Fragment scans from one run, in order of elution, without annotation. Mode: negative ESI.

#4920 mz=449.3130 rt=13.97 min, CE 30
Tall, > 30 %:
269.034, 270.035, 271.032
Medium, 5–30 %:
253.217, 272.033, 289.043
Short, ≤ 5 %:
196.038, 253.022, 287.045, 403.129

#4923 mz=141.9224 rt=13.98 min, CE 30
Tall, > 30 %:
99.924
Medium, 5–30 %:
100.924, 109.932, 141.922

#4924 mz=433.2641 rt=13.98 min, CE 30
Tall, > 30 %:
433.263
Medium, 5–30 %:
148.042
Short, ≤ 5 %:
152.994, 255.018, 269.034, 386.273

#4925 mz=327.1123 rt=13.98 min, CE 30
Tall, > 30 %:
211.134, 229.144, 308.234
Medium, 5–30 %:
59.012, 75.912, 77.906, 136.927, 149.045, 171.101, 281.109

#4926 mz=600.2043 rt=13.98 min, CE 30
Tall, > 30 %:
152.995, 196.894
Medium, 5–30 %:
78.957, 141.959, 179.892, 205.931, 235.918, 241.011, 283.265, 303.233

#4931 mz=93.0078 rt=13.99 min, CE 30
Tall, > 30 %:
65.013, 93.008
Medium, 5–30 %:
65.997
Short, ≤ 5 %:
64.005

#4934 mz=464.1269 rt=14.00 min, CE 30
Tall, > 30 %:
61.987
Medium, 5–30 %:
281.249
Short, ≤ 5 %:
196.037

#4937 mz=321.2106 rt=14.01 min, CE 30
Tall, > 30 %:
321.211
Medium, 5–30 %:
96.959
Short, ≤ 5 %:
92.671

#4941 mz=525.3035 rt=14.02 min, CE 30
Tall, > 30 %:
78.957, 152.995, 196.037, 283.243, 327.233, 466.331
Medium, 5–30 %:
140.010, 214.048, 284.247, 328.237

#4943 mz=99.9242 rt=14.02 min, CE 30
Tall, > 30 %:
99.924
Short, ≤ 5 %:
57.033, 59.012, 71.012, 73.028

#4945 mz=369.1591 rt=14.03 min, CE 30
Tall, > 30 %:
183.160, 193.086, 323.154

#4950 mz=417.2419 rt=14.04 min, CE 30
Tall, > 30 %:
92.669, 92.675
Medium, 5–30 %:
62.193, 65.393, 70.780, 90.783, 90.878, 118.360, 149.605, 302.731

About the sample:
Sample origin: Mus musculus
Instrument: Thermo Q Exactive Orbitrap
Strain: C57BL/6
Time: day 21 after surgery
Treatment: unilateral ischemia-reperfusion (UIR)
Method: negative mode
Material: kidney
Sample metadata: surgery: UIR
Data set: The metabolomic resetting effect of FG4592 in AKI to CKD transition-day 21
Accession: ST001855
